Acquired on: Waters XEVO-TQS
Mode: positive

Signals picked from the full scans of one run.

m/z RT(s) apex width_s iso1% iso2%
750.762 59 3.0e7 41 - -
686.627 59 2.9e7 35 - -
709.221 61 3.0e7 13 - -
487.685 62 2.9e7 13 - -
612.377 66 3.1e7 15 - -
686.755 66 3.1e7 16 - -
686.947 67 2.6e7 6 - -
714.790 69 3.3e7 25 - -
686.691 69 2.9e7 6 - -
750.698 69 2.8e7 10 - -
536.013 69 2.7e7 8 - -
715.046 70 2.9e7 19 - -
714.854 71 3.3e7 33 - -
834.226 71 3.0e7 6 - -
734.184 73 2.9e7 7 - -
714.598 74 2.8e7 8 - -
515.850 75 2.8e7 8 - -
326.433 79 2.8e7 7 - -
327.330 79 2.4e7 5 - -
305.692 79 2.2e7 5 - -
239.882 80 2.6e7 8 - -
612.249 82 3.3e7 14 - -
834.098 82 3.0e7 9 - -
834.162 82 2.7e7 9 - -
760.363 83 3.5e7 11 - -
760.299 83 3.4e7 13 - -
686.499 83 3.1e7 11 - -
612.313 83 2.8e7 8 - -
760.427 83 2.8e7 6 - -
834.226 85 2.9e7 8 - -
686.435 86 3.4e7 9 - -
833.842 86 3.2e7 11 - -
694.436 86 2.9e7 5 - -
833.394 87 3.6e7 15 - -
833.714 87 3.3e7 13 - -
612.185 87 3.3e7 14 - -
734.056 87 3.2e7 6 - -
831.410 87 2.8e7 13 - -
833.586 88 3.3e7 11 - -
734.120 88 2.8e7 6 - -
714.790 88 2.7e7 5 - -
833.330 89 3.0e7 13 - -
609.369 89 2.9e7 9 - -
459.775 90 4.8e7 6 - -
515.850 90 4.2e7 5 - -
487.749 90 3.7e7 6 - -
240.138 90 3.6e7 33 - -
326.433 90 3.0e7 21 - -
487.685 91 4.7e7 19 - -
362.666 91 3.6e7 40 - -
388.336 91 3.1e7 10 - -
388.272 91 3.0e7 10 - -
388.080 91 2.8e7 10 - -
388.464 91 2.6e7 9 - -
387.952 91 2.6e7 8 - -
326.369 91 2.4e7 8 - -
388.144 93 3.0e7 11 - -
388.016 93 3.0e7 8 - -
388.208 93 2.9e7 11 - -
388.400 93 2.9e7 10 - -
141.930 95 3.6e7 18 - -
142.122 95 3.1e7 13 - -
125.924 95 2.9e7 7 - -
141.481 95 2.6e7 9 - -
141.545 95 2.6e7 13 - -
326.305 95 2.2e7 5 - -
331.555 96 4.2e7 32 - -
240.394 96 3.9e7 27 - -
240.202 96 3.9e7 50 - -
240.458 96 3.7e7 11 - -
141.994 96 3.2e7 17 - -
141.674 96 3.1e7 19 - -
141.866 96 3.1e7 21 - -
141.610 96 3.1e7 13 - -
142.186 96 2.8e7 13 - -
125.860 96 2.8e7 10 - -
126.052 96 2.7e7 7 - -
125.668 96 2.4e7 6 - -
126.180 96 2.3e7 8 - -
240.074 97 4.3e7 31 - -
240.330 97 4.0e7 74 - -
240.266 97 3.9e7 39 - -
240.010 97 3.9e7 42 - -
239.946 97 3.8e7 29 - -
239.882 97 3.7e7 14 - -
239.818 97 3.3e7 10 - -
141.738 97 3.2e7 17 - -
126.116 97 2.8e7 8 - -
125.988 97 2.8e7 7 - -
362.730 97 2.7e7 7 - -
125.796 97 2.7e7 6 - -
334.756 97 2.5e7 7 - -
142.058 98 3.6e7 21 - -
141.802 98 3.1e7 18 - -
305.692 99 3.1e7 9 - -
704.997 106 2.0e7 7 - -
778.925 107 2.3e7 7 - -
778.733 107 2.0e7 8 - -
778.989 109 2.3e7 11 - -
751.018 111 5.9e7 32 - -
751.210 111 4.8e7 32 - -
751.722 111 3.3e7 14 - -
751.786 111 3.1e7 9 - -
834.418 111 3.1e7 30 - -
714.470 111 2.3e7 7 - -
750.954 112 6.1e7 31 - -
750.826 112 5.9e7 31 - -
750.762 112 5.9e7 31 - -
751.082 112 5.6e7 31 - -
750.698 112 5.4e7 30 - -
750.634 112 5.3e7 31 - -
750.890 112 5.3e7 32 - -
751.146 112 5.1e7 31 - -
750.570 112 4.7e7 30 - -
750.506 112 4.5e7 29 - -
751.274 112 4.3e7 29 - -
751.402 112 3.8e7 24 - -
751.658 112 3.6e7 15 - -
751.466 112 3.6e7 23 - -
750.442 112 3.5e7 16 - -
751.978 112 3.4e7 11 - -
712.422 112 3.4e7 32 - -
751.530 112 3.4e7 14 - -
760.555 112 3.3e7 31 - -
751.594 112 3.1e7 13 - -
751.914 112 3.0e7 11 - -
752.106 112 3.0e7 9 - -
751.850 112 3.0e7 13 - -
752.234 112 2.9e7 8 - -
834.482 112 2.9e7 17 - -
752.042 112 2.9e7 11 - -
834.866 112 2.5e7 7 - -
834.930 112 2.5e7 7 - -
712.358 113 4.2e7 93 - -
834.290 113 3.8e7 71 - -
834.226 113 3.7e7 86 - -
834.162 113 3.6e7 91 - -
834.354 113 3.4e7 35 - -
760.811 113 3.3e7 31 - -
760.747 113 3.2e7 33 - -
686.819 113 3.2e7 42 - -
712.486 113 2.9e7 26 - -
834.738 113 2.7e7 14 - -
834.802 113 2.6e7 11 - -
687.075 113 2.6e7 30 - -
687.203 113 2.5e7 10 - -
751.338 114 4.0e7 30 - -
831.410 114 3.8e7 94 - -
709.221 114 3.8e7 63 - -
760.875 114 3.0e7 17 - -
760.683 114 2.9e7 32 - -
834.546 114 2.7e7 18 - -
686.627 115 3.1e7 50 - -
694.500 115 3.1e7 37 - -
687.139 115 3.0e7 17 - -
535.821 115 2.9e7 26 - -
535.757 115 2.7e7 24 - -
535.629 115 2.3e7 7 - -
612.441 117 2.9e7 31 - -
714.790 118 3.4e7 80 - -
686.883 118 3.0e7 30 - -
513.737 119 5.1e7 21 - -
694.436 119 3.9e7 90 - -
734.120 119 3.4e7 34 - -
487.557 120 5.3e7 120 - -
487.621 120 4.6e7 75 - -
487.685 120 3.9e7 65 - -
734.184 120 3.3e7 33 - -
734.248 120 3.1e7 10 - -
687.011 120 3.0e7 32 - -
515.914 120 2.8e7 10 - -
715.238 120 2.5e7 15 - -
459.711 121 4.6e7 114 - -
714.470 121 3.0e7 15 - -
714.534 121 3.0e7 25 - -
515.850 122 3.7e7 25 - -
760.619 122 3.0e7 29 - -
536.013 122 2.9e7 33 - -
535.693 122 2.6e7 7 - -
714.854 123 3.5e7 81 - -
535.949 123 2.9e7 30 - -
761.067 123 2.8e7 29 - -
714.982 126 3.7e7 75 - -
459.775 126 3.4e7 11 - -
686.947 126 2.9e7 30 - -
751.402 126 2.8e7 6 - -
834.482 126 2.7e7 5 - -
715.046 127 3.5e7 33 - -
714.918 127 3.4e7 80 - -
714.598 127 3.3e7 30 - -
536.077 127 2.9e7 27 - -
326.818 128 3.8e7 103 - -
714.726 128 3.5e7 33 - -
714.662 128 3.1e7 43 - -
326.433 129 3.5e7 8 - -
388.272 129 3.1e7 5 - -
686.755 129 3.0e7 43 - -
536.141 129 2.9e7 25 - -
326.498 130 4.2e7 69 - -
327.266 130 3.4e7 63 - -
